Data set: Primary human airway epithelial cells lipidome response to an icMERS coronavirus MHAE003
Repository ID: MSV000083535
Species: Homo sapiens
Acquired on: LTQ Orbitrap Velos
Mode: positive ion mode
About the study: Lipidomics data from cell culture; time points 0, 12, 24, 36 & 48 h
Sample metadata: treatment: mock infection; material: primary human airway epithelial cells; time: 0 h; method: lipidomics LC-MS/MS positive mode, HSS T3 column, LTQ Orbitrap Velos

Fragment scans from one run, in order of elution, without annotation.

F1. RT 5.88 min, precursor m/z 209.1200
[113.0119]=0.07
[123.0302]=0.50
[135.0185]=0.09
[149.0132]=0.46
[151.0460]=0.09
[153.0841]=0.06
[163.0827]=0.10
[180.2190]=0.11
[181.1380]=0.29
[191.0824]=1.00

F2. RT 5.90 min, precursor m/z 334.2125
[101.1115]=0.07
[169.1633]=0.13
[187.0495]=0.15
[251.1198]=0.24
[260.1811]=0.10
[271.1459]=0.06
[289.2124]=0.07
[316.2250]=0.86
[317.1602]=0.12
[334.2083]=1.00

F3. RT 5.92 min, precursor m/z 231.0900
[149.0997]=0.10
[171.0311]=0.11
[173.0950]=0.27
[174.9583]=0.58
[185.1834]=0.20
[189.1245]=0.45
[203.2172]=0.77
[213.0824]=1.00
[214.0948]=0.75
[214.7846]=0.14

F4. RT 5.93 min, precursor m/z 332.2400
[113.0116]=0.23
[123.1255]=0.10
[151.0770]=0.30
[169.0963]=1.00
[258.1953]=0.32
[269.1928]=0.29
[287.2515]=0.30
[297.1076]=0.09
[314.2054]=0.56
[315.2730]=0.39

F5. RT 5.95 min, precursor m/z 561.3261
[195.0990]=0.34
[239.1254]=0.18
[253.1410]=0.42
[297.1672]=0.18
[311.1826]=0.42
[369.2248]=0.40
[429.2487]=0.23
[487.2832]=0.30
[501.3403]=0.40
[561.3184]=1.00

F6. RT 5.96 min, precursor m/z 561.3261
[253.1681]=0.41
[255.1614]=0.19
[311.2386]=0.47
[369.2572]=0.60
[371.2596]=0.20
[427.3246]=0.24
[429.3327]=0.70
[487.3725]=1.00
[501.4227]=0.94
[529.3873]=0.20

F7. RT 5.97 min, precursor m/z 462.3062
[171.1097]=0.41
[369.3051]=0.42
[387.2998]=0.29
[400.3255]=0.35
[405.3258]=0.43
[418.2712]=0.43
[431.4273]=0.20
[444.3503]=0.23
[445.3267]=1.00
[446.2188]=0.56

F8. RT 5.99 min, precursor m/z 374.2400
[123.0328]=0.11
[271.2226]=0.09
[291.1319]=0.36
[293.1829]=0.10
[297.2573]=0.08
[311.1302]=1.00
[329.1750]=0.50
[339.2470]=0.19
[356.2458]=0.47
[357.2039]=0.56

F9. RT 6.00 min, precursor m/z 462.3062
[123.0167]=0.18
[171.1237]=0.95
[365.1639]=0.27
[381.2514]=0.39
[388.2993]=0.15
[399.2116]=1.00
[417.1790]=0.48
[427.2411]=0.25
[444.3070]=0.72
[445.1983]=0.96

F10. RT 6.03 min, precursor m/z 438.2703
[104.1077]=0.03
[113.0602]=0.03
[140.1432]=0.14
[143.1185]=0.03
[265.1753]=0.04
[292.2019]=0.45
[293.2050]=1.00
[375.2465]=0.04
[393.2576]=0.25

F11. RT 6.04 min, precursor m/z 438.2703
[292.2325]=0.03
[293.2575]=0.08
[375.2610]=0.04
[387.2373]=0.04
[392.2616]=0.15
[393.2778]=1.00
[394.3189]=0.03
[406.3104]=0.04
[420.2877]=0.19
[421.3008]=0.07

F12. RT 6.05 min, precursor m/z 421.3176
[123.0673]=0.07
[343.2237]=0.07
[359.2834]=0.12
[362.4302]=0.08
[364.2799]=0.28
[376.3340]=0.22
[377.2983]=1.00
[390.3310]=0.06
[404.2907]=0.44
[405.2681]=0.06

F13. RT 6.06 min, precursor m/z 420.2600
[123.0869]=0.05
[339.2622]=0.05
[341.2483]=0.06
[357.1785]=0.08
[362.2777]=0.08
[374.2607]=0.19
[375.2351]=1.00
[385.0754]=0.08
[402.2643]=0.24
[403.2166]=0.14

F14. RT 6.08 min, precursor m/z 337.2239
[179.0654]=0.03
[253.0983]=0.05
[277.2805]=0.03
[292.1932]=0.60
[319.1672]=0.20
[320.2277]=1.00

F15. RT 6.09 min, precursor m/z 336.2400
[151.0500]=0.03
[207.1132]=0.02
[252.1342]=1.00
[308.1960]=0.05
[318.1826]=0.15

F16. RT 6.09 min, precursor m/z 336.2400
[252.0893]=0.55
[273.1855]=0.07
[278.2862]=0.03
[308.1865]=0.12
[318.1936]=1.00
[319.1932]=0.04

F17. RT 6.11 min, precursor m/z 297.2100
[196.0971]=0.85
[219.1723]=0.19
[223.1671]=0.10
[237.1760]=0.24
[239.2643]=0.12
[251.2636]=0.09
[253.2243]=0.20
[261.2659]=0.11
[265.1967]=0.69
[279.1924]=1.00

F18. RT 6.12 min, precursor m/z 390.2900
[123.0915]=0.16
[169.0883]=0.28
[209.1188]=0.23
[287.1894]=0.15
[292.1979]=0.14
[293.2272]=0.44
[327.1803]=1.00
[345.2448]=0.27
[372.3181]=0.76
[373.2397]=0.31

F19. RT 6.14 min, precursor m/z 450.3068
[123.1116]=0.25
[369.3081]=0.25
[386.2488]=0.15
[387.2964]=0.78
[391.3837]=0.17
[392.3279]=1.00
[405.2559]=0.38
[415.0903]=0.14
[432.3095]=0.63
[433.3240]=0.24

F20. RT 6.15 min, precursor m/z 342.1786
[212.9719]=0.10
[225.1812]=0.08
[258.1967]=0.10
[279.1644]=0.26
[282.1238]=0.10
[297.1569]=0.39
[307.2708]=0.15
[310.2414]=0.12
[324.2824]=0.43
[325.1767]=1.00

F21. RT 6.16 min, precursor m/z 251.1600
[123.1027]=0.34
[140.1043]=0.08
[175.1395]=0.07
[187.1523]=0.07
[191.1549]=0.14
[193.1706]=0.12
[205.2079]=0.10
[209.2021]=0.14
[215.1771]=0.17
[233.2019]=1.00

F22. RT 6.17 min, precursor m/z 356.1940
[258.1749]=0.18
[293.1382]=0.33
[298.2071]=0.14
[300.1119]=0.15
[311.1811]=0.36
[321.2278]=0.20
[324.1810]=0.15
[337.2728]=0.15
[338.1981]=0.98
[339.1830]=1.00

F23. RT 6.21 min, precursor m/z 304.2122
[169.1243]=0.27
[185.2197]=0.12
[211.0770]=1.00
[228.2660]=0.12
[234.1015]=0.11
[237.1445]=0.12
[251.2327]=0.21
[269.2419]=0.16
[286.1576]=0.69
[287.0986]=0.67

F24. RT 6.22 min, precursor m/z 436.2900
[123.0132]=0.09
[292.1362]=0.17
[373.3061]=0.45
[378.3395]=0.13
[390.3685]=0.11
[391.2838]=1.00
[401.2886]=0.07
[404.1572]=0.10
[418.2655]=0.73
[419.2945]=0.20

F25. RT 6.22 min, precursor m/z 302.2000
[97.0650]=0.11
[99.0442]=0.14
[113.0597]=0.06
[115.0757]=0.04
[127.0756]=0.04
[140.1071]=0.08
[185.1653]=0.03
[215.1278]=0.05
[246.1236]=0.20
[275.1757]=1.00

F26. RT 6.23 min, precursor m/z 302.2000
[97.0238]=0.20
[186.1289]=0.13
[204.1104]=0.11
[227.1622]=0.10
[245.1298]=0.09
[246.0835]=0.42
[267.1098]=0.26
[275.1418]=0.33
[284.1967]=0.42
[285.1269]=1.00

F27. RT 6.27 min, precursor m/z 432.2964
[123.0789]=0.19
[329.3410]=0.13
[341.2362]=0.15
[351.3439]=0.31
[369.2640]=0.76
[372.1941]=0.15
[387.2998]=0.48
[397.3199]=0.25
[414.2784]=0.82
[415.2897]=1.00

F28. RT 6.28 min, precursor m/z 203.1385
[74.0434]=1.00
[112.0552]=0.16
[113.0571]=0.13
[140.0530]=0.17
[147.0847]=0.08
[155.1039]=0.91
[161.0564]=0.15
[170.0845]=0.17
[175.1253]=0.14
[185.1068]=0.32

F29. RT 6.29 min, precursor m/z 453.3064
[210.1852]=0.29
[227.2118]=0.07
[260.1518]=0.44
[291.1942]=0.10
[292.2021]=0.50
[332.2334]=0.19
[360.2280]=0.10
[361.2361]=0.54
[372.2278]=0.13
[408.2493]=1.00

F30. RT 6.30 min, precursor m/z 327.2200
[253.2659]=0.10
[259.1595]=0.10
[267.1814]=0.22
[269.2756]=0.09
[271.1535]=1.00
[281.3015]=0.12
[282.3481]=0.12
[291.2918]=0.09
[295.1883]=0.47
[309.2225]=0.60

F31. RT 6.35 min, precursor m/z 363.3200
[140.1776]=0.21
[224.1783]=0.92
[250.2113]=0.23
[251.2188]=0.22
[290.2810]=0.14
[304.3057]=0.18
[305.2603]=0.12
[318.2603]=0.19
[345.2437]=1.00
[346.3119]=0.37

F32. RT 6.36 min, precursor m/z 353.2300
[123.0858]=0.14
[195.1015]=0.11
[241.1429]=0.50
[251.1235]=0.14
[293.2095]=0.13
[295.1627]=0.20
[317.2878]=0.13
[321.2672]=0.14
[335.2087]=1.00
[336.2690]=0.23

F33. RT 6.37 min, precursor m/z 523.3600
[306.6708]=0.21
[395.0934]=0.39
[408.3179]=0.32
[411.2902]=0.42
[429.3078]=0.30
[447.3490]=0.63
[465.2402]=0.49
[478.4401]=0.19
[482.7565]=0.54
[505.2753]=1.00

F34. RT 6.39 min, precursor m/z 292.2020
[149.1485]=0.11
[209.1316]=0.86
[218.1497]=0.18
[232.2306]=0.09
[234.1793]=0.09
[246.2873]=0.12
[260.2026]=0.17
[273.2529]=0.12
[274.2061]=1.00
[275.2770]=0.15

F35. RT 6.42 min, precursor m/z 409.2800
[292.1848]=0.19
[293.1857]=0.54
[294.1833]=0.25
[333.2489]=0.14
[334.2478]=0.08
[336.2331]=0.08
[365.2219]=0.11
[392.3121]=0.28
[393.2675]=1.00
[409.2817]=0.13

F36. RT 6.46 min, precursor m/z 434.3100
[122.9991]=0.10
[139.0481]=0.06
[333.2032]=1.00
[353.2211]=0.08
[371.2274]=0.18
[376.3069]=0.16
[389.2510]=0.73
[399.2545]=0.08
[416.2958]=0.28
[417.2062]=0.17

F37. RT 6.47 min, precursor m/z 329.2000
[201.1213]=0.10
[252.9989]=0.11
[255.1277]=0.19
[269.2030]=0.33
[271.1739]=0.22
[283.1814]=0.17
[284.1835]=0.48
[297.2234]=0.11
[311.2061]=1.00
[312.1821]=0.16

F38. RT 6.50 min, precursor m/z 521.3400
[123.0246]=0.19
[181.0829]=0.32
[215.1124]=0.70
[408.3329]=0.19
[409.2764]=0.28
[427.2426]=0.25
[445.2690]=0.78
[463.2603]=1.00
[489.4192]=0.21
[503.3911]=0.59

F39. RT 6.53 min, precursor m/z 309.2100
[109.0593]=0.11
[123.0402]=0.11
[140.0959]=0.08
[207.2207]=0.08
[225.1641]=0.08
[249.1734]=0.09
[251.1194]=0.21
[263.2012]=0.15
[273.2093]=0.14
[291.1675]=1.00

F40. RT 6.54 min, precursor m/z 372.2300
[269.1899]=0.06
[270.2176]=0.06
[288.2178]=1.00
[289.2082]=0.09
[291.2909]=0.06
[309.2459]=0.31
[326.2891]=0.08
[327.2431]=0.71
[354.2164]=0.90
[355.2301]=0.68

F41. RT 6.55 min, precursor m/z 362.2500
[123.0577]=0.11
[163.0767]=0.06
[169.0607]=0.15
[209.1747]=0.05
[261.1332]=0.10
[299.1201]=0.12
[317.2374]=0.09
[327.1891]=0.05
[344.2068]=1.00
[345.2132]=0.19

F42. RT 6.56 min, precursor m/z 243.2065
[173.1177]=0.15
[180.1926]=0.12
[183.1653]=0.05
[197.2096]=0.07
[198.1595]=0.05
[201.1139]=0.07
[207.1414]=0.10
[208.1515]=1.00
[225.1588]=0.95
[226.1517]=0.61

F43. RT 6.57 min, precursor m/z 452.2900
[123.1290]=0.21
[243.1648]=0.29
[365.2659]=0.28
[376.3860]=0.21
[378.3044]=0.20
[389.3456]=0.24
[394.2794]=0.26
[407.3484]=0.53
[434.2998]=0.86
[435.2837]=1.00

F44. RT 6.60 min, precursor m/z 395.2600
[140.1434]=0.08
[266.1499]=0.52
[277.1768]=0.03
[292.1981]=0.05
[308.1971]=1.00
[319.1843]=0.08
[332.1969]=0.26
[332.2411]=0.04
[349.2312]=0.04
[350.2073]=0.71

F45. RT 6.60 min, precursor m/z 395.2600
[318.2441]=0.03
[319.2432]=0.11
[349.3164]=0.07
[350.2368]=1.00
[350.8723]=0.06
[377.2948]=0.09
[378.2761]=0.26

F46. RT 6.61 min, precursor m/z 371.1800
[183.0627]=0.02
[255.1200]=0.05
[255.1566]=0.03
[283.1874]=0.04
[287.0980]=0.03
[326.1624]=1.00
[354.1581]=0.18

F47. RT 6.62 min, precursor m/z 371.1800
[255.1370]=0.05
[311.2853]=0.04
[326.2227]=1.00
[353.2934]=0.13
[354.1936]=0.75
[355.0360]=0.04

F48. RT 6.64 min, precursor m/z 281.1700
[122.9999]=0.04
[181.1217]=0.02
[221.2147]=0.04
[223.1760]=0.09
[224.2217]=0.03
[235.1570]=0.19
[239.1952]=0.05
[245.1801]=0.11
[263.1721]=1.00
[264.0294]=0.04

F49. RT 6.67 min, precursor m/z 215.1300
[97.0649]=0.47
[123.1519]=0.15
[140.1864]=0.12
[154.9726]=0.30
[158.0746]=0.13
[159.0600]=0.58
[173.1301]=0.12
[187.0865]=0.23
[197.1930]=1.00
[198.2481]=0.11

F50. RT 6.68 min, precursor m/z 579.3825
[181.0674]=0.18
[215.0604]=0.31
[255.1434]=0.21
[273.1641]=0.26
[353.2702]=0.58
[485.3501]=0.35
[503.3524]=1.00
[521.3853]=0.95
[547.4149]=0.41
[561.4556]=0.54

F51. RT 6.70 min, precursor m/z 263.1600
[149.0597]=0.70
[175.1117]=0.13
[189.0910]=0.21
[189.1274]=0.10
[201.1273]=0.36
[217.1222]=0.11
[217.1588]=0.15
[227.1431]=0.10
[245.1538]=0.27
[263.1633]=1.00

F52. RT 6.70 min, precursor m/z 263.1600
[123.0065]=0.08
[149.0135]=0.27
[189.0346]=0.10
[201.1188]=0.21
[203.0966]=0.10
[205.1223]=0.10
[217.1179]=0.14
[227.1596]=0.09
[235.1024]=0.14
[245.1335]=1.00

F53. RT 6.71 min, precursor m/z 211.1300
[127.1031]=0.10
[139.1591]=0.16
[147.1549]=0.14
[151.1632]=0.11
[153.0446]=0.12
[165.2146]=0.10
[169.1152]=0.06
[175.1448]=0.18
[183.0620]=0.08
[193.1578]=1.00

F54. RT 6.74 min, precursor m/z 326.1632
[238.2633]=0.09
[243.1409]=0.72
[252.2348]=0.08
[266.3246]=0.09
[267.2539]=0.08
[268.2745]=0.10
[281.1974]=0.75
[298.2750]=0.12
[308.2518]=1.00
[309.2574]=0.28

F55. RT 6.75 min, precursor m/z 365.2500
[88.1084]=0.07
[305.1826]=0.02
[307.2734]=0.02
[346.2929]=0.13
[347.2882]=0.56
[348.2574]=1.00
[349.1151]=0.03

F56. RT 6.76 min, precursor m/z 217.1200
[74.1028]=0.12
[138.0894]=0.10
[149.0984]=0.26
[156.1967]=0.12
[159.1566]=0.26
[161.1864]=0.21
[173.2166]=0.17
[175.1213]=0.39
[189.1031]=1.00
[199.1559]=0.77

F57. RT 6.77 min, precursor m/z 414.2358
[88.0756]=0.05
[211.0657]=0.08
[312.1524]=0.12
[313.1327]=0.26
[351.1565]=0.21
[368.1979]=0.15
[369.2361]=0.25
[395.3617]=0.08
[396.2773]=0.19
[397.2440]=1.00

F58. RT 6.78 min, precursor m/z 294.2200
[123.0798]=0.35
[148.1200]=0.20
[149.0597]=0.32
[150.0632]=0.31
[164.1064]=0.27
[209.1288]=0.44
[210.1318]=1.00
[258.1834]=0.19
[276.1581]=0.19
[276.1965]=0.51

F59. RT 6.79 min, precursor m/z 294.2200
[163.0979]=0.05
[209.1328]=0.11
[210.2251]=0.14
[234.1239]=0.11
[240.2434]=0.07
[249.2339]=0.09
[258.2086]=0.27
[276.1697]=1.00
[277.1298]=0.23
[279.3148]=0.05

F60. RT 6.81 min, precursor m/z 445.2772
[255.1547]=0.41
[329.1669]=0.52
[376.3039]=0.45
[377.2960]=0.87
[382.3255]=0.33
[385.2158]=0.27
[400.2166]=0.32
[413.2301]=0.35
[427.3253]=0.64
[429.1570]=1.00
